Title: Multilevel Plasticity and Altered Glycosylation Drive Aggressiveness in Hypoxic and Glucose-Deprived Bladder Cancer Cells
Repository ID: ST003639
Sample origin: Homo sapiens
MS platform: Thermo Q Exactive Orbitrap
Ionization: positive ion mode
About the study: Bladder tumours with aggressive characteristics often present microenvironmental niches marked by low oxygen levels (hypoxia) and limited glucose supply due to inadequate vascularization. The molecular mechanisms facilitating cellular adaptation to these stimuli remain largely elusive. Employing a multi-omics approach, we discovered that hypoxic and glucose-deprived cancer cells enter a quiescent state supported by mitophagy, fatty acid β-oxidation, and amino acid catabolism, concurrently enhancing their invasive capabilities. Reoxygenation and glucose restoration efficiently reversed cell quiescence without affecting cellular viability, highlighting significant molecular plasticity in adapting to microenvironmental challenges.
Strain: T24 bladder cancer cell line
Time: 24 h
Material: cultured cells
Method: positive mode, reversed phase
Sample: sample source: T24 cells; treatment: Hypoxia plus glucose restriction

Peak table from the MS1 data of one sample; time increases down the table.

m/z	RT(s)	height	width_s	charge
538.163	463	4.6e4	20	-
247.206	463	4.2e4	16	-
454.293	465	1.8e5	7	-
123.049	465	8.3e4	53	-
99.014	466	9.3e4	24	-
186.981	466	9.0e4	196	-
372.746	466	7.9e4	109	-
179.143	467	4.9e4	21	-
185.115	467	4.7e4	12	-
90.508	467	4.4e4	20	-
184.986	469	2.2e5	197	-
437.374	469	8.6e4	5	-
313.961	469	6.5e4	70	-
206.118	469	5.7e4	69	-
90.075	469	5.4e4	56	-
211.169	469	5.3e4	65	-
247.227	469	5.2e4	7	-
762.589	469	4.9e4	10	-
267.647	470	2.1e5	8	-
288.160	470	1.3e5	7	-
109.023	470	1.2e5	18	-
107.071	470	5.5e4	28	-
168.010	470	5.1e4	7	-
136.016	471	1.6e5	28	-
135.980	471	1.3e5	28	-
199.999	471	8.1e4	158	-
393.242	471	6.7e4	76	-
177.102	471	5.1e4	40	-
117.091	471	4.7e4	30	-
391.778	472	1.2e5	84	2
399.264	472	9.8e4	94	-
98.985	472	9.4e4	7	-
211.109	472	7.7e4	5	-
378.265	472	5.6e4	44	-
580.291	472	4.8e4	5	-
399.770	474	2.4e5	87	-
94.547	474	1.2e5	47	-
214.216	474	9.5e4	7	-
111.522	474	6.7e4	41	-
170.118	474	5.7e4	110	-
257.977	474	4.9e4	26	-
309.206	475	1.1e5	7	-
134.063	475	1.0e5	153	-
322.201	475	6.9e4	17	-
188.143	475	6.4e4	98	-
178.159	475	4.5e4	17	-
326.921	475	4.3e4	8	-
149.030	475	4.0e4	11	-
202.014	475	3.8e4	13	-
280.655	476	2.1e5	7	-
120.528	476	1.1e5	124	-
81.018	476	7.8e4	212	-
136.038	476	6.6e4	21	-
204.000	476	5.9e4	17	-
176.135	476	5.7e4	86	-
170.154	478	4.5e4	25	-
129.127	478	4.3e4	8	-
386.256	479	1.4e5	87	-
166.065	479	6.7e4	62	-
272.934	479	6.4e4	58	-
148.112	479	5.0e4	54	-
168.138	479	4.8e4	20	-
217.104	479	4.7e4	12	-
149.013	479	4.6e4	9	-
81.054	479	4.6e4	13	-
297.242	480	4.5e4	5	-
174.115	480	4.0e4	9	-
305.175	482	2.7e5	12	1
434.339	482	1.9e5	16	1
412.777	482	1.1e5	73	2
371.766	482	7.2e4	85	-
327.156	482	6.3e4	9	-
321.242	482	5.6e4	7	-
154.123	482	4.7e4	41	-
413.266	483	7.2e4	39	-
273.148	483	6.3e4	5	-
159.117	483	4.8e4	8	-
287.198	484	1.9e5	7	-
247.206	484	1.0e5	9	-
271.226	484	6.2e4	8	-
339.214	484	4.4e4	5	-
179.143	484	4.0e4	9	-
127.075	486	1.0e5	40	-
299.222	486	5.7e4	7	-
253.216	486	5.7e4	11	-
112.007	486	4.3e4	9	-
249.185	487	2.3e5	8	-
259.631	487	1.3e5	7	-
136.031	488	1.7e5	41	-
136.016	488	1.6e5	37	-
235.169	488	1.6e5	9	-
259.139	488	8.1e4	7	-
377.765	488	5.0e4	21	-
102.031	488	4.7e4	8	-
312.362	488	4.7e4	9	-
175.112	488	3.9e4	12	-
102.040	490	4.7e4	29	-
204.000	490	4.6e4	8	-
370.368	491	6.9e4	7	-
219.113	492	4.2e4	12	-
335.279	494	1.5e5	8	-
225.029	494	1.1e5	274	-
482.361	494	9.8e4	8	-
174.115	494	4.2e4	8	-
186.185	494	4.0e4	21	-
269.209	495	2.7e5	8	-
267.157	495	2.1e5	7	-
115.039	495	1.8e5	7	-
171.102	495	1.7e5	8	-
313.235	495	1.6e5	9	-
107.071	495	1.4e5	9	-
264.253	495	1.3e5	8	-
89.060	495	8.2e4	78	-
241.216	495	7.0e4	43	-
442.389	496	1.6e5	9	-
329.208	496	5.7e4	5	-
83.039	496	4.0e4	11	-
114.124	496	3.6e4	17	-
498.460	498	7.3e4	57	-
147.092	498	4.9e4	47	-
533.454	499	6.1e4	68	-
83.518	499	3.9e4	7	-
206.190	500	1.4e5	5	-
81.054	500	4.7e4	13	-
127.075	502	9.9e4	7	-
414.227	502	6.3e4	8	-
306.243	502	6.0e4	7	-
204.000	502	4.2e4	9	-
225.109	503	7.2e4	121	-
185.115	503	5.5e4	37	-
169.046	504	1.9e5	126	-
360.180	504	9.5e4	12	-
349.162	504	7.6e4	9	-
384.746	504	5.6e4	37	-
529.501	504	4.4e4	8	-
365.136	506	2.6e5	12	1
447.347	506	6.1e4	51	-
219.607	507	1.6e5	5	-
312.253	507	1.6e5	7	-
199.093	507	1.2e5	7	-
464.313	507	1.1e5	8	-
317.209	507	1.1e5	7	-
356.279	507	6.4e4	5	-
174.136	507	4.0e4	16	-
421.232	508	2.4e5	8	-
343.154	508	2.0e5	11	1
277.180	508	1.4e5	5	-
105.034	508	1.1e5	15	-
405.259	508	1.0e5	5	-
186.222	508	4.9e4	24	-
202.014	508	4.3e4	21	-
154.123	508	4.2e4	8	-
286.237	510	1.3e5	5	-
215.125	510	7.9e4	123	-
192.062	510	4.6e4	13	-
152.947	510	4.5e4	20	-
156.138	511	7.0e4	101	-
206.100	511	5.0e4	12	-
103.956	512	5.9e4	87	-
440.425	514	5.3e4	23	-
159.157	514	5.2e4	48	-
128.143	514	5.1e4	13	-
397.096	515	2.7e5	5	-
358.201	515	2.2e5	8	-
136.016	515	1.6e5	44	-
302.070	515	1.6e5	5	-
647.260	515	1.5e5	5	-
149.029	515	7.5e4	20	-
136.005	515	6.2e4	15	-
195.174	515	5.3e4	9	-
239.070	516	2.7e5	5	-
259.190	516	1.8e5	7	-
132.081	516	1.8e5	13	-
412.248	516	1.3e5	8	-
631.286	516	1.2e5	5	-
92.058	516	1.1e5	7	-
506.361	516	7.1e4	12	-
514.483	516	6.8e4	132	-
684.201	516	4.2e4	13	-
369.225	518	1.5e5	5	-
189.110	518	4.9e4	27	-
129.054	518	4.6e4	9	-
138.091	520	5.8e4	68	-
157.105	520	5.3e4	21	-
291.230	522	1.2e5	5	-
251.200	522	1.1e5	5	-
174.092	522	6.7e4	14	-
136.030	523	1.9e5	37	-
228.232	523	9.7e4	5	-
471.475	523	4.8e4	13	-
135.980	524	1.4e5	24	-
209.088	526	2.8e5	9	-
342.167	526	2.2e5	9	-
155.529	526	1.8e5	8	-
287.034	526	1.5e5	6	-
324.217	526	1.5e5	24	-
326.133	526	9.7e4	5	-
431.098	526	9.5e4	8	-
498.504	526	9.2e4	151	-
488.425	526	7.4e4	29	-
